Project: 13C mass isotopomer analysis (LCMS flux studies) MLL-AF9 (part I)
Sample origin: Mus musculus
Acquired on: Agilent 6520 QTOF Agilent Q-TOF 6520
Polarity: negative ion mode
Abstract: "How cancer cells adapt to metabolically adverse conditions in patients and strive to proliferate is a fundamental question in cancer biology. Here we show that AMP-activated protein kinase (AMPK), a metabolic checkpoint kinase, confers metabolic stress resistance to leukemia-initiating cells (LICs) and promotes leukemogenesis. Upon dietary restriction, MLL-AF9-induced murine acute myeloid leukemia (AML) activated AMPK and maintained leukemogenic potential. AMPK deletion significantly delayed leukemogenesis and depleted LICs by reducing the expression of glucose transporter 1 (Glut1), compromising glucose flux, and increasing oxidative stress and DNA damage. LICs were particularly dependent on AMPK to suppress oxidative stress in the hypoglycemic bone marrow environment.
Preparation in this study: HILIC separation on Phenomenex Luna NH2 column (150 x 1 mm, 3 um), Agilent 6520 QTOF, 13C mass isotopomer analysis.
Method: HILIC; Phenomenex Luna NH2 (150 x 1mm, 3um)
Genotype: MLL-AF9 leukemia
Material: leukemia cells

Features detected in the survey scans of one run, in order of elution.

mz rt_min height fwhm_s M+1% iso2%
414.199 9.40 1.2e3 23 - -
522.110 9.42 2.9e3 138 - -
599.229 9.42 1.6e3 24 - -
580.080 9.42 1.5e3 35 - -
160.839 9.42 1.3e3 14 - -
388.130 9.43 1.4e3 97 - -
271.101 9.45 1.7e3 6 - -
261.058 9.45 1.3e3 9 - -
840.405 9.47 2.7e3 44 - -
134.060 9.47 2.1e3 35 - -
874.373 9.47 1.8e3 51 - -
465.145 9.48 3.1e3 38 - -
185.012 9.48 1.5e3 26 - -
95.025 9.52 4.9e3 20 - -
443.234 9.52 1.9e3 34 - -
716.518 9.53 1.5e3 42 - -
304.062 9.53 1.3e3 19 - -
189.004 9.55 5.5e3 23 - -
545.202 9.55 1.6e3 22 - -
696.177 9.55 1.3e3 127 - -
164.038 9.57 3.7e3 33 - -
285.098 9.57 2.5e3 83 - -
339.035 9.57 1.3e3 34 - -
389.117 9.57 1.3e3 13 - -
191.001 9.58 2.3e3 21 - -
765.546 9.60 4.6e3 146 - -
70.030 9.60 3.6e3 23 - -
401.048 9.60 1.8e3 93 - -
773.153 9.62 1.3e3 131 - -
772.522 9.63 3.2e3 114 - -
133.050 9.63 2.3e3 29 - -
796.544 9.63 1.6e3 21 - -
715.512 9.65 4.7e3 124 - -
116.035 9.65 2.6e3 38 - -
229.082 9.65 1.8e3 36 - -
445.221 9.65 1.5e3 46 - -
849.638 9.67 3.0e3 114 - -
127.051 9.68 1.6e3 58 - -
327.031 9.70 4.1e3 155 - -
345.089 9.70 3.3e3 11 - -
868.406 9.70 3.2e3 54 - -
848.649 9.70 2.8e3 9 - -
581.075 9.70 2.0e3 122 - -
846.638 9.70 1.9e3 31 - -
194.033 9.70 1.7e3 14 - -
274.051 9.72 2.8e3 82 - -
261.056 9.72 2.0e3 65 - -
659.537 9.73 3.2e3 59 44 -
189.087 9.73 1.9e3 21 - -
599.231 9.73 1.4e3 29 - -
579.077 9.75 3.2e3 186 - -
288.115 9.75 1.3e3 46 - -
350.108 9.77 2.2e3 44 - -
391.286 9.77 1.7e3 136 - -
998.480 9.77 1.4e3 52 - -
504.097 9.80 1.3e3 82 - -
808.574 9.82 1.3e3 43 - -
248.045 9.83 1.8e3 27 - -
204.069 9.83 1.7e3 8 - -
271.100 9.83 1.5e3 58 - -
197.807 9.83 1.4e3 57 - -
344.145 9.85 3.4e3 47 - -
219.097 9.85 3.3e3 16 - -
850.642 9.85 1.5e3 69 57 -
847.641 9.87 4.8e3 145 - -
176.054 9.87 2.5e3 31 - -
74.025 9.87 2.0e3 36 - -
821.557 9.87 1.7e3 30 - -
144.869 9.88 1.8e3 22 - -
673.481 9.90 4.5e3 58 43 -
649.471 9.90 1.5e3 58 51 -
767.562 9.90 1.5e3 50 - -
289.062 9.90 1.4e3 9 - -
740.520 9.92 4.8e3 135 - -
256.059 9.92 4.3e3 13 - -
193.039 9.92 2.9e3 41 - -
314.903 9.92 1.3e3 16 - -
155.009 9.93 3.7e3 18 - -
822.587 9.93 1.7e3 38 - -
792.553 9.93 1.7e3 37 - -
345.089 9.95 4.1e3 8 - -
329.093 9.95 2.0e3 8 - -
296.011 9.95 1.8e3 14 - -
864.576 9.95 1.5e3 33 - -
716.516 9.95 1.5e3 63 - -
283.069 9.97 2.8e3 19 - -
820.627 9.97 1.8e3 36 - -
189.086 9.97 1.7e3 17 - -
675.490 9.97 1.6e3 58 - -
332.915 9.97 1.4e3 17 - -
194.031 9.98 2.1e3 40 - -
763.562 10.00 1.6e3 67 - -
777.571 10.00 1.5e3 8 - -
296.008 10.02 1.7e3 37 - -
626.252 10.02 1.4e3 26 62 -
645.450 10.03 2.1e3 60 - -
767.553 10.03 1.4e3 47 - -
185.056 10.05 2.7e3 50 - -
219.095 10.07 3.6e3 43 - -
242.047 10.08 2.0e3 8 - -
